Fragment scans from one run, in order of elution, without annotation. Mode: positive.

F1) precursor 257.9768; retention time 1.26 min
m/z	I [%]
100.9317	6
101.9560	7
102.9298	6
118.9247	12
134.9546	20
135.8966	7
178.9457	100
179.9632	11
188.0921	7
189.1592	8
196.9582	8
197.9731	8
200.9732	7
213.9715	8
219.0941	6
219.2032	7
219.9759	7
225.0853	7
225.1599	8
228.1262	8
239.0054	7
256.2628	11

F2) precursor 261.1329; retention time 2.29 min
m/z	I [%]
149.9687	9
159.0971	9
162.9745	10
164.9846	9
168.0098	12
178.9500	8
179.9684	10
180.9428	9
180.9871	9
184.0280	11
185.1095	10
197.9823	8
201.1253	9
202.0776	8
203.1088	8
218.9113	9
234.0131	9
240.8826	8
244.9336	9
244.9700	9
259.0662	8
261.1303	100

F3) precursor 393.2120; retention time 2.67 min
m/z	I [%]
125.0059	4
140.1518	4
149.0218	17
161.1344	4
167.0370	6
168.0406	5
188.0540	6
227.1769	6
282.9695	4
292.1048	4
294.1902	4
304.8225	4
319.2639	4
339.1222	4
345.1706	5
361.2192	8
367.0526	5
369.0419	4
376.2307	9
377.2337	9
390.2438	5
393.2088	100

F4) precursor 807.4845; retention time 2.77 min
m/z	I [%]
156.1016	8
168.1338	8
419.0572	7
442.2542	7
447.8215	8
461.1609	7
501.3505	9
517.2045	8
517.5079	8
523.2100	7
528.0147	9
565.7551	8
581.4463	10
583.1512	8
622.2630	7
631.5571	7
660.3674	7
687.6371	7
706.3526	10
708.3481	7
790.8921	9
807.4835	100

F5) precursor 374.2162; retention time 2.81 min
m/z	I [%]
138.0907	16
170.1164	17
178.9820	12
192.0927	11
220.1499	10
227.1746	34
257.0755	10
261.0808	11
262.1163	10
275.0776	13
293.0344	11
297.0237	11
300.1567	11
300.1843	10
303.1294	11
329.1075	12
334.7476	11
344.9564	10
356.2091	16
359.1421	11
372.1969	18
374.2155	100

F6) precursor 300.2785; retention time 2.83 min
m/z	I [%]
111.0779	9
115.0649	8
138.0930	8
140.1414	15
151.0699	8
165.1431	10
184.0441	8
188.1355	9
222.1653	8
236.1368	9
247.0717	8
257.2433	9
263.1772	8
264.0303	8
269.1353	8
277.8272	10
280.2032	8
283.2213	8
298.1715	9
298.2101	25
298.3180	12
300.2764	100

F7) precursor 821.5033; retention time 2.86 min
m/z	I [%]
247.0405	6
285.1524	5
317.1125	5
362.2223	5
365.2589	6
389.1634	6
389.1948	5
394.1498	6
401.0748	6
435.1670	5
456.2909	6
648.7318	5
690.4206	5
713.4886	6
714.4929	15
728.4894	9
745.5162	6
802.5255	5
803.5137	6
817.5605	5
819.5317	16
821.4949	100

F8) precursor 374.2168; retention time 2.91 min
m/z	I [%]
100.1138	6
113.0709	8
138.0933	15
152.0506	5
161.0918	5
168.0950	7
171.1276	9
192.0789	6
220.0832	5
227.1774	7
241.1877	7
291.2112	5
334.7314	5
336.8174	5
337.2482	8
342.1855	7
348.7454	5
355.2571	9
356.2629	5
357.2014	5
359.2238	7
374.2137	100

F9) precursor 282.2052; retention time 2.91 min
m/z	I [%]
106.0332	7
127.9853	7
133.0648	21
168.1002	6
168.9942	6
170.9610	7
178.1227	6
187.1543	6
193.1534	6
205.1343	10
211.0475	7
211.1114	40
212.1114	17
212.1418	6
219.0982	7
222.0145	7
223.0891	8
243.0064	6
268.1765	7
280.1479	6
280.1968	9
282.2044	100

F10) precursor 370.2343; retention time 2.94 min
m/z	I [%]
95.0864	40
107.0872	40
113.0717	39
138.0722	38
170.1218	100
188.0502	56
192.0873	38
220.0821	38
230.1015	43
233.0513	38
267.1606	44
308.6641	41
327.1141	47
336.1896	44
340.6673	41
348.7375	38
353.2339	49
355.2581	71
356.2210	50
368.1292	38
368.2418	48
370.2368	57

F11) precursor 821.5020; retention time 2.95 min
m/z	I [%]
154.1236	2
171.1146	2
173.1015	2
206.0838	2
207.0764	1
301.0644	1
395.2543	3
433.2084	2
471.2982	2
487.3674	2
561.3981	2
592.1780	1
618.4119	2
658.3616	2
677.1870	2
713.4863	2
714.5228	2
749.4019	2
750.4019	3
819.4720	2
819.5523	1
821.4986	100

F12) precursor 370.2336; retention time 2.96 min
m/z	I [%]
113.0715	39
133.0831	28
135.0765	26
138.8849	29
159.1038	26
166.0730	43
185.1639	40
188.0536	72
193.0726	28
199.1467	29
205.0783	62
217.0632	26
245.0771	26
263.1292	26
273.1628	26
291.1655	27
330.1737	28
335.2109	27
355.2551	46
356.2127	38
357.7358	29
368.2339	100

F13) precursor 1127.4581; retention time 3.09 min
m/z	I [%]
153.1352	22
181.1311	25
209.1281	50
228.0001	20
229.9991	44
246.1176	57
247.1187	19
264.1724	25
268.1278	21
292.1653	33
334.1571	21
387.0851	23
464.1207	49
465.1151	30
466.1124	100
467.1171	32
513.2346	29
547.1453	26
1107.4521	32
1108.4481	41
1109.4386	84
1110.4404	29

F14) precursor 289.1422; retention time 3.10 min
m/z	I [%]
105.0721	6
106.0741	5
145.0985	6
158.1169	4
158.9966	4
160.1279	5
166.0757	5
204.2049	6
213.0846	5
223.0679	6
227.0991	4
229.1223	17
233.1248	5
246.2183	6
247.9452	4
249.0943	4
269.8082	5
273.2200	9
286.1555	5
287.1246	4
287.1639	5
289.1393	100

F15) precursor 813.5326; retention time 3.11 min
m/z	I [%]
114.1274	29
170.1134	16
188.0529	33
199.1795	12
205.0782	52
206.0807	10
227.1696	8
227.2106	11
259.1311	8
292.1934	9
357.6685	8
464.2330	12
496.2631	11
557.3074	9
559.3314	13
694.3793	9
696.3859	9
781.5106	10
782.4995	25
809.4805	32
810.4855	20
813.5267	100

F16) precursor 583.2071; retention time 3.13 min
m/z	I [%]
230.0019	8
319.1215	11
332.1252	8
335.6601	8
344.1408	12
352.0474	8
354.0445	11
357.1641	12
386.1303	9
400.7598	11
409.1284	10
427.2032	8
486.1765	9
517.2175	9
519.1913	10
541.6974	10
550.2024	18
551.2109	13
552.7125	11
576.7037	8
581.2800	8
583.2018	100

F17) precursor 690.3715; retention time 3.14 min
m/z	I [%]
100.1116	11
114.0934	9
141.0697	9
165.1455	8
210.1143	8
262.1412	34
263.1425	11
292.2169	8
311.0072	9
331.2006	50
332.2041	20
338.1112	12
343.1397	9
359.1914	15
413.1939	9
472.2805	100
473.2812	24
474.2771	11
680.2241	9
688.3951	10
688.4376	9
690.3674	41

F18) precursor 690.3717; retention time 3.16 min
m/z	I [%]
96.0417	8
109.1047	8
167.0465	8
228.1022	14
249.1411	9
255.1709	8
262.1444	32
263.1487	9
281.1448	8
283.1741	8
331.2013	53
332.2013	9
359.2049	9
395.1506	9
404.2463	8
414.2188	8
472.2788	100
472.5173	8
473.2772	29
475.2840	8
639.1520	8
690.3683	69

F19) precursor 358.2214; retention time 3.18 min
m/z	I [%]
98.0611	5
101.0583	7
107.0852	6
120.0865	6
137.0428	6
201.0713	7
235.1015	7
255.1851	6
261.1571	6
293.2126	5
301.1784	8
324.1799	5
324.2519	25
326.1909	12
329.0392	6
342.2640	100
343.2633	17
346.0887	6
348.6704	5
356.1866	9
356.2690	10
358.2191	91

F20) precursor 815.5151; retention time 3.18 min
m/z	I [%]
114.1274	22
140.1048	12
154.1207	10
168.1352	10
170.1140	9
186.1481	13
188.0519	29
198.1476	12
205.0782	55
374.1868	13
448.2006	9
464.2291	12
496.2608	12
497.2701	9
512.2531	10
559.3287	15
560.3345	10
653.3589	9
694.3954	16
695.3979	12
813.5281	20
815.5100	100

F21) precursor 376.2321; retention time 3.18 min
m/z	I [%]
117.0692	5
128.0611	4
135.0996	3
140.0529	4
143.0798	3
146.0922	4
150.1054	3
153.0577	3
167.0722	3
175.0658	3
180.9364	3
193.0927	3
215.0856	3
223.0267	3
274.1649	4
326.1967	3
342.1838	3
344.1942	4
358.2195	100
359.2216	20
360.2212	10
376.2290	16

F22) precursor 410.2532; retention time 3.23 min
m/z	I [%]
99.0093	9
114.1253	15
119.0874	9
140.0505	12
147.0293	9
170.1187	13
173.0778	9
188.0546	15
207.0991	15
254.0972	11
295.1606	10
314.1743	10
374.1862	10
375.2267	16
376.2282	54
377.2348	31
378.2287	11
390.2141	25
407.2037	12
407.7494	11
408.2534	47
410.2517	100

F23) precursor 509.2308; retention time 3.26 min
m/z	I [%]
121.0875	3
145.0212	3
183.0009	4
185.0176	3
188.0620	3
189.0568	3
209.9812	13
223.1646	3
228.0005	6
305.1217	3
322.2358	9
336.2187	3
349.1052	4
367.7327	6
373.0754	3
377.6988	3
390.0831	4
413.1703	3
417.1850	3
507.2076	9
507.3151	4
509.2300	100

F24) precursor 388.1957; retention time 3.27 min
m/z	I [%]
114.1254	10
120.0800	9
129.0701	10
138.0909	9
149.0262	9
173.0701	9
174.0927	10
192.0872	14
193.0954	9
205.1290	9
236.1004	11
274.1620	13
315.1878	9
343.2103	9
356.2014	13
358.2197	100
359.2252	11
370.2668	9
371.2205	10
373.2106	9
374.2133	13
388.1951	65

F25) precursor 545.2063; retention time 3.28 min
m/z	I [%]
170.1181	21
228.0021	51
306.1482	26
319.6592	21
328.0327	20
337.1638	24
337.6728	26
342.6575	17
352.0553	40
354.0539	21
366.1400	21
373.0947	17
448.1837	18
464.1884	30
479.4472	19
483.2111	29
519.7966	18
520.2324	17
528.7064	18
534.2156	27
534.7220	17
545.2058	100

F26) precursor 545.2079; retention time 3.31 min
m/z	I [%]
165.0663	10
228.0069	18
230.0013	30
260.1446	10
294.1244	10
308.1617	11
337.1824	11
348.1188	13
352.0563	24
354.0513	12
431.1570	10
438.2321	15
443.1925	11
452.1947	11
479.2069	11
489.4883	12
505.2073	13
506.2277	11
506.9848	10
534.2161	27
534.7136	13
545.2024	100

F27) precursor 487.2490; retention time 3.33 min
m/z	I [%]
138.0917	5
169.9902	8
170.1149	4
184.9566	7
186.9559	6
188.0017	10
189.1667	5
207.1734	5
223.2106	4
280.2246	10
282.2431	100
283.2442	21
284.2503	5
300.2514	29
301.2550	8
390.2003	4
393.7516	5
426.1712	5
451.2333	5
469.2342	54
470.2413	17
487.2419	14

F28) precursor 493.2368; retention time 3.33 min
m/z	I [%]
138.0953	5
142.1212	5
162.1236	4
175.0812	5
183.2160	5
195.0024	5
252.0296	5
266.0552	5
308.1008	5
321.6829	6
343.1323	5
364.6693	5
366.2178	5
374.7334	13
385.2352	5
388.2410	5
397.7414	5
403.8735	5
417.3126	5
422.6804	8
480.2659	5
493.2313	100

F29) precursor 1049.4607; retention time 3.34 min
m/z	I [%]
153.1371	14
170.1152	17
181.1317	39
209.1263	63
228.0019	15
230.0015	26
268.1302	21
292.1627	21
336.1920	11
352.0572	25
387.0892	13
389.0825	13
437.2376	21
464.1188	48
465.1174	20
466.1144	58
467.1199	16
1031.4387	56
1032.4451	43
1033.4407	100
1034.4478	34
1035.4457	16

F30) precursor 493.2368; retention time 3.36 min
m/z	I [%]
61.0590	3
134.0974	3
135.0810	4
150.0541	5
157.0677	5
157.0902	4
167.0852	3
186.0450	4
191.0047	5
227.0781	4
233.0336	4
247.1814	5
251.0457	3
274.2003	3
293.0558	5
307.1378	3
367.4534	6
399.7611	6
412.7253	4
427.2202	3
491.0869	3
493.2344	100

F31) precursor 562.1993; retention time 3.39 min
m/z	I [%]
175.0946	10
206.0894	10
211.1110	10
228.0006	26
229.9993	15
326.0601	9
332.1430	10
346.1480	12
354.1507	9
355.1579	12
365.1473	10
366.1307	10
377.6599	10
386.0284	13
386.0555	13
388.0460	10
425.2643	10
435.1258	17
487.0464	10
531.1837	10
556.2607	10
562.1955	100

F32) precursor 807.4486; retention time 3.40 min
m/z	I [%]
93.0749	3
141.1011	10
223.0801	3
265.9647	3
272.1444	3
295.0684	3
320.1324	3
383.1774	6
384.2012	3
394.2592	3
402.2276	4
425.2355	3
430.2127	3
531.1699	3
559.3308	3
608.2580	3
640.5915	3
686.3741	3
748.9203	4
803.4955	3
804.3505	3
807.4438	100

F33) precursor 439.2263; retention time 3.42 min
m/z	I [%]
147.1187	40
151.0602	41
152.0476	40
188.0520	61
215.0563	40
217.0777	38
224.1099	56
225.1120	85
269.1354	39
276.1382	37
280.1778	37
320.1538	40
330.7198	36
366.1422	40
407.1983	41
419.6927	45
428.1380	37
436.1960	55
436.2513	55
437.1991	68
437.2479	100
439.2296	82

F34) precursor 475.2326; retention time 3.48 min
m/z	I [%]
95.0474	9
101.0555	10
119.0874	9
138.0893	15
175.1102	16
188.0509	17
203.0860	9
207.0990	10
265.0370	11
275.0939	9
285.1061	10
296.1734	11
308.2023	10
342.2114	9
381.2146	12
395.1738	10
398.2033	9
415.2114	18
437.1329	11
456.2497	10
473.2474	10
475.2303	100

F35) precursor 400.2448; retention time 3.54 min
m/z	I [%]
114.0915	12
120.0798	13
138.0900	11
142.0841	17
154.1228	16
170.1173	17
173.0306	11
186.1472	12
188.0528	100
189.0539	32
190.0474	14
205.0774	40
234.1805	10
280.1701	15
303.1562	57
304.1580	22
338.1714	10
375.1880	10
384.2288	99
384.7326	33
385.2252	15
391.2391	15

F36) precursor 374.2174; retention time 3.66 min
m/z	I [%]
49.0184	5
105.0681	7
128.0618	6
146.1017	5
151.0700	5
159.0786	4
159.1197	5
161.1018	5
171.0859	5
178.0694	4
191.0707	6
212.0896	4
220.7912	4
231.1691	4
268.2580	17
308.1012	4
315.1913	4
329.0715	4
331.6615	4
339.8778	4
372.1866	4
374.2151	100

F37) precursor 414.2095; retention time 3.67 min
m/z	I [%]
128.1068	6
151.0773	6
170.1181	8
181.1077	7
187.0788	10
188.0545	16
189.0567	6
198.1363	6
205.0780	10
220.0566	9
239.1806	6
262.1485	6
292.8368	8
336.1917	7
362.1582	7
374.8225	6
380.2014	8
395.7203	7
396.1963	18
397.2397	14
406.2373	6
414.2062	100

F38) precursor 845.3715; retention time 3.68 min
m/z	I [%]
188.9829	8
219.0501	8
259.0363	11
269.0594	8
283.0702	7
289.0649	12
321.0860	21
325.0505	11
339.1059	9
341.0678	7
355.0786	33
357.0756	11
358.0766	10
373.0885	26
374.0938	11
375.0888	26
436.1360	37
437.1397	12
438.1319	11
454.1449	100
455.1528	21
456.1486	37

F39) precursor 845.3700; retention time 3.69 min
m/z	I [%]
289.0769	12
309.0862	10
321.0899	14
323.0511	18
323.0872	10
324.0946	9
337.0703	11
339.1004	13
355.0753	32
357.0777	21
358.0866	10
373.0880	41
374.0902	9
375.0855	40
436.1359	49
436.2348	9
437.1411	14
438.1325	23
454.1456	100
455.1507	21
456.1490	47
457.1469	12

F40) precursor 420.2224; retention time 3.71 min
m/z	I [%]
101.0217	3
120.0806	3
149.0951	3
154.1235	5
161.0956	5
166.0667	6
188.0531	6
193.0694	3
194.1025	4
208.0801	3
220.0747	3
227.1425	3
250.0887	5
279.1214	3
281.1866	3
342.1905	4
398.7509	3
402.1671	3
402.2079	3
404.7425	4
418.1561	3
420.2199	100

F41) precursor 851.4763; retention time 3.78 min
m/z	I [%]
128.0641	10
194.1256	10
209.0429	10
224.1517	10
279.1097	11
280.1480	10
437.1960	100
438.1967	25
438.3203	11
439.2484	11
439.3150	14
443.1295	11
457.1649	10
497.1748	11
573.0783	10
768.5079	12
821.4626	31
822.4540	26
848.4590	17
849.4291	13
849.4697	14
851.4683	24

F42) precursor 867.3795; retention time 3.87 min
m/z	I [%]
299.0440	11
362.8592	9
421.4069	9
427.2160	11
437.1853	20
450.9855	13
453.1691	100
454.0295	10
454.1708	65
455.1653	29
487.8462	10
510.9004	10
657.8071	11
668.7863	9
684.3839	10
709.4127	10
728.5975	10
808.3998	10
808.4847	11
863.4959	28
864.4938	30
865.4889	14

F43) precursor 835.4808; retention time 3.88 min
m/z	I [%]
154.1195	1
182.1175	1
188.0531	1
205.0785	1
237.1582	1
238.1652	1
253.1895	1
281.1750	1
292.1955	1
417.2163	1
437.1996	2
466.9617	1
496.2677	1
576.3801	1
581.3132	1
795.4852	1
807.4858	1
817.4766	1
818.4728	1
820.7380	1
822.9060	1
835.4777	100

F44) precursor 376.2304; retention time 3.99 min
m/z	I [%]
99.0242	11
119.0853	20
135.1226	9
154.1357	11
168.0518	10
185.1203	11
197.1317	10
218.0611	10
235.1623	10
244.0031	11
261.1826	11
274.1534	15
292.1661	10
324.1747	11
329.1688	16
335.2120	10
344.1975	10
346.1549	12
358.2178	23
373.1904	13
374.2129	20
376.2286	100

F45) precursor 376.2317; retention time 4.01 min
m/z	I [%]
131.0860	4
149.0925	3
169.1002	4
179.0669	3
193.0830	7
194.0885	5
219.1007	3
245.1174	3
248.1083	3
288.1696	7
289.1400	3
289.1727	3
326.1918	4
327.1952	3
329.1702	4
331.1510	4
342.1880	4
344.2050	4
357.1981	4
358.2137	7
374.2105	4
376.2294	100

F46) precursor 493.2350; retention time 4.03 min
m/z	I [%]
209.9846	14
267.9662	8
269.2430	8
302.1805	8
304.1835	10
306.1060	9
306.2337	18
307.1051	8
309.7136	8
313.6912	8
338.0455	8
361.7263	8
381.2808	8
388.1590	10
413.2773	11
414.1171	9
415.2022	8
426.2250	8
427.2240	10
477.3051	8
491.2204	10
493.2314	100

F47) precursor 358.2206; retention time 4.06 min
m/z	I [%]
109.0656	22
126.9829	20
149.0488	23
162.1136	22
178.0910	22
184.1386	23
187.0179	23
187.0806	20
231.0812	22
236.0695	27
260.1414	22
267.1765	28
271.1708	22
274.1177	22
275.2095	21
279.1924	50
285.1498	32
289.1361	23
315.1675	21
343.6894	24
356.1923	86
358.2165	100

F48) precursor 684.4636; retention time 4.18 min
m/z	I [%]
201.0674	9
227.0570	5
315.1169	5
343.1266	5
368.2499	6
400.2105	5
402.1359	5
407.2320	12
408.2453	6
424.2604	8
442.2678	5
447.1473	5
450.2375	5
481.3341	6
534.0664	5
545.4052	5
621.2852	6
630.4243	13
666.4499	9
666.4907	5
667.4477	7
684.4617	100

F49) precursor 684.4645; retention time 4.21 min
m/z	I [%]
109.1054	2
123.1151	4
184.0416	3
201.0715	5
227.0481	3
276.2281	3
354.2355	3
375.2107	2
407.2365	8
424.2590	4
426.6610	3
442.2690	6
450.2412	3
481.3348	3
630.4290	7
631.4326	4
648.4451	7
649.4394	4
666.4437	7
667.4509	4
669.4532	2
684.4617	100

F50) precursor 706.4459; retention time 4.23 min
m/z	I [%]
172.1261	4
206.1094	5
206.8873	4
226.9552	5
343.6970	4
345.0820	4
357.2060	5
378.7204	4
401.2186	5
463.1629	4
512.7104	5
523.8517	4
567.1851	5
571.2972	5
576.2600	4
620.4126	8
656.2103	5
662.4507	7
662.5474	5
687.2427	5
704.4547	5
706.4440	100

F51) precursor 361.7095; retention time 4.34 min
m/z	I [%]
123.0821	5
127.0527	5
165.0897	6
166.1808	5
167.0800	5
180.0782	5
181.1668	5
188.0868	5
218.0732	5
261.0737	5
277.1349	5
321.1425	5
331.1890	7
335.6901	6
343.7033	8
344.1910	5
345.1313	5
345.1971	7
352.7056	17
355.6960	5
359.2174	20
361.7083	100

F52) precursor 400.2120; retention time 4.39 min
m/z	I [%]
114.1255	4
188.1059	3
202.0926	3
203.0890	10
205.0839	4
213.1578	4
229.1163	4
250.1066	3
300.1577	7
301.1465	5
305.9952	4
318.1681	6
319.1501	8
339.1927	15
340.1913	3
352.9948	3
353.1107	3
358.2083	3
361.7063	6
368.3153	4
382.1992	7
400.2112	100

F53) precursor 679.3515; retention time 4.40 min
m/z	I [%]
138.0910	9
151.0629	10
174.0482	9
199.0733	9
207.1739	11
247.9677	10
289.1400	14
317.1309	9
324.0977	9
339.1851	10
348.9680	9
373.1968	9
374.1875	11
412.4954	10
424.2550	10
474.3104	13
507.7704	9
581.3074	16
647.3145	11
666.4785	12
677.3679	10
679.3488	100

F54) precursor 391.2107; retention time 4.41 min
m/z	I [%]
149.0238	11
157.0620	7
175.0724	8
181.0826	12
192.1115	10
193.0838	28
199.0730	9
205.0843	28
206.0843	9
227.1802	7
233.1152	63
234.1193	11
245.1141	36
286.1479	6
287.1614	8
327.1554	8
345.1678	100
346.1703	14
357.2033	22
358.2018	7
389.1893	7
391.2126	24

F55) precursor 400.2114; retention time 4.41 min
m/z	I [%]
109.1034	7
122.0574	6
124.1663	6
139.0843	7
153.0235	6
188.0546	6
197.1096	6
201.1227	15
203.0887	6
229.1162	6
235.1045	7
253.0801	6
262.9387	6
272.8936	6
299.1612	10
300.1531	8
301.1405	8
318.1649	7
319.1557	18
351.2430	6
398.1750	6
400.2086	100

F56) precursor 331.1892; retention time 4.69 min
m/z	I [%]
111.0444	6
133.0027	5
135.0394	5
135.0857	5
143.9996	5
147.0004	5
153.1269	5
165.0521	100
166.0593	7
211.1132	6
213.1254	8
219.2207	5
236.0636	5
249.1818	5
253.0610	5
269.1627	9
276.1614	5
297.1884	8
313.1740	5
315.1707	5
329.1400	7
331.1887	29

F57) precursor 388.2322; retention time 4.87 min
m/z	I [%]
115.0564	7
125.9400	5
139.0513	7
140.0482	6
145.1602	5
148.1173	6
152.0428	5
157.0926	6
164.0503	6
165.0460	5
166.0652	14
179.0890	6
193.0778	5
269.0962	5
273.1447	7
285.1869	5
309.2059	10
310.2091	9
328.2062	12
329.2030	6
357.2039	8
388.2291	100

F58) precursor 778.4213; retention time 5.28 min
m/z	I [%]
133.9844	6
134.0605	5
149.0974	5
159.0769	5
177.1149	5
302.8555	6
327.2541	5
381.2302	5
383.2536	5
399.2139	6
518.2346	5
551.1511	6
552.3010	5
562.8089	5
581.3040	14
655.3231	6
694.3220	5
706.4274	7
718.0683	5
728.4465	6
776.4415	46
778.4163	100

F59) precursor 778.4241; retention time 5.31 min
m/z	I [%]
287.1395	8
306.1060	6
341.2034	10
359.2135	6
382.0272	6
401.2223	8
417.2311	11
440.2051	6
447.2314	6
481.2743	6
487.3228	7
499.3731	6
552.2402	6
599.3959	7
654.1569	7
718.5964	6
762.4825	7
769.0474	6
774.4547	7
776.3108	7
776.4377	59
778.4199	100

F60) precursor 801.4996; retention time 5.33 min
m/z	I [%]
95.0804	3
111.9185	5
133.9867	3
167.1105	4
173.0777	4
193.1172	4
211.0935	3
235.1347	4
255.1229	4
270.0894	4
274.8430	4
371.1515	3
373.1710	4
435.2375	3
443.8663	3
633.0173	4
752.3221	3
786.2799	3
791.8594	4
797.5433	3
798.4161	5
801.4946	100

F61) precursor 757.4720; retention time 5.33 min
m/z	I [%]
131.0883	6
140.1070	6
154.1214	7
155.1281	6
170.1187	6
186.1441	9
188.0519	9
206.0806	9
259.9745	6
283.0342	6
322.2294	6
331.2771	6
356.1635	6
404.2977	6
424.1893	7
464.2365	7
496.2646	8
569.3101	6
602.8359	8
679.3888	6
725.4052	8
757.4699	100

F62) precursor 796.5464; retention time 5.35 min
m/z	I [%]
144.0998	88
149.0925	98
154.1283	69
187.1077	80
258.0494	71
259.1208	71
267.1320	83
277.2104	78
309.0379	86
315.0320	86
369.1642	69
371.1553	95
375.2384	69
401.2502	73
411.2101	78
418.2168	88
445.0328	85
508.1729	81
527.4286	90
574.3071	100
714.0154	73
794.3685	95

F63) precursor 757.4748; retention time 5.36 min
m/z	I [%]
154.1255	5
166.0140	3
186.1497	5
188.0519	4
303.2091	3
319.1184	3
374.0832	3
407.2730	2
417.2242	3
445.0165	3
496.2611	2
559.3306	4
560.3394	3
581.3884	3
634.7067	3
714.4098	3
724.4045	4
753.5333	3
754.5145	3
755.3752	4
755.4786	3
757.4713	100

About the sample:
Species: Cyanobacteria
Mass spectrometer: maXis
Preparation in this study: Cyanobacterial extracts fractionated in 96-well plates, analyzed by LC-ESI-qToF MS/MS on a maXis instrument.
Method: LC-ESI-qToF MS/MS, maXis
Data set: Cyanobacteria
